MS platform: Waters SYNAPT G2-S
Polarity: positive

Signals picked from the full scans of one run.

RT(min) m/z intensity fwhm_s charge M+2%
7.90 251.103 6.2e2 34 - -
7.90 143.081 4.7e2 37 - -
7.91 422.195 2.3e3 7 - -
7.91 361.087 1.5e3 6 - -
7.91 204.122 1.0e3 7 - -
7.91 297.107 9.1e2 23 - -
7.91 180.086 4.8e2 14 - -
7.93 238.068 2.3e3 5 - -
7.93 290.134 1.5e3 13 - -
7.93 170.081 1.4e3 20 - -
7.93 260.149 9.8e2 5 - -
7.93 317.093 7.5e2 6 - -
7.93 270.105 6.4e2 8 - -
7.93 517.091 6.1e2 13 - -
7.93 141.054 5.9e2 7 - -
7.93 569.274 5.1e2 15 - -
7.95 271.128 2.1e3 4 1 -
7.95 327.095 1.7e3 4 - -
7.95 311.121 1.7e3 5 - -
7.95 184.097 1.2e3 6 - -
7.95 289.138 1.0e3 3 - -
7.95 304.140 7.9e2 7 - -
7.95 238.038 7.4e2 6 - -
7.95 242.015 7.2e2 17 - -
7.95 184.060 4.7e2 33 - -
7.96 268.079 2.0e3 5 - -
7.96 496.164 1.8e3 7 1 -
7.96 270.096 6.8e2 12 - -
7.96 242.065 6.4e2 8 - -
7.96 177.123 5.4e2 22 - -
7.96 287.122 5.1e2 15 - -
7.98 249.116 2.6e3 17 - -
7.98 230.102 1.8e3 9 - -
7.98 302.159 1.7e3 6 - -
7.98 213.075 1.2e3 6 - -
7.98 155.070 4.9e2 3 - -
7.98 200.092 4.7e2 7 - -
8.00 301.149 7.0e2 6 - -
8.02 404.057 2.5e3 5 - -
8.02 420.032 1.8e3 5 1 -
8.02 178.050 1.8e3 5 - -
8.02 160.039 1.7e3 5 - -
8.02 168.101 1.6e3 7 - -
8.02 226.069 1.4e3 7 - -
8.02 144.065 1.4e3 7 - -
8.02 486.195 1.4e3 6 - -
8.02 344.133 1.4e3 11 - -
8.02 151.075 1.3e3 8 - -
8.02 188.034 1.3e3 5 - -
8.02 201.065 1.0e3 5 - -
8.02 256.093 7.2e2 10 - -
8.02 364.063 5.1e2 7 - -
8.03 290.086 1.9e3 8 - -
8.03 568.269 1.4e3 17 - -
8.03 155.081 1.3e3 17 - -
8.03 212.102 1.2e3 5 - -
8.03 511.249 9.7e2 20 1 -
8.03 425.237 9.1e2 6 - -
8.03 273.073 7.0e2 3 - -
8.03 348.089 5.5e2 9 - -
8.03 308.096 5.2e2 16 - -
8.03 167.034 5.0e2 7 - -
8.03 354.122 4.9e2 6 - -
8.05 343.160 2.6e3 19 1 -
8.05 431.250 9.8e2 5 1 -
8.05 265.084 9.7e2 6 - -
8.05 542.252 6.3e2 5 - -
8.05 347.155 5.8e2 8 - -
8.05 257.084 5.7e2 7 - -
8.05 303.164 5.0e2 24 - -
8.05 214.071 4.9e2 15 - -
8.07 176.092 2.1e3 6 - -
8.07 259.092 1.2e3 18 - -
8.07 312.155 1.2e3 9 1 -
8.07 211.071 9.3e2 20 - -
8.07 317.171 8.9e2 6 - -
8.07 360.128 8.8e2 7 - -
8.07 365.142 6.6e2 11 - -
8.07 197.139 5.5e2 13 - -
8.07 598.281 5.0e2 20 - -
8.07 109.076 4.8e2 10 - -
8.07 140.071 4.8e2 19 - -
8.10 116.070 1.6e3 34 - -
8.10 270.100 1.5e3 8 - -
8.10 300.154 1.3e3 8 - -
8.10 231.068 1.3e3 6 - -
8.10 248.094 1.2e3 5 - -
8.10 288.082 1.0e3 9 - -
8.10 207.065 9.2e2 5 - -
8.10 328.079 6.4e2 10 - -
8.10 340.008 6.0e2 9 - -
8.10 306.092 6.0e2 6 - -
8.10 257.113 5.5e2 28 - -
8.10 541.258 5.0e2 21 - -
8.10 339.153 4.8e2 9 - -
8.11 255.064 2.4e3 6 - -
8.11 312.105 1.2e3 6 - -
8.11 238.038 8.3e2 6 - -
8.11 126.022 7.7e2 12 - -
8.11 286.041 7.3e2 13 - -
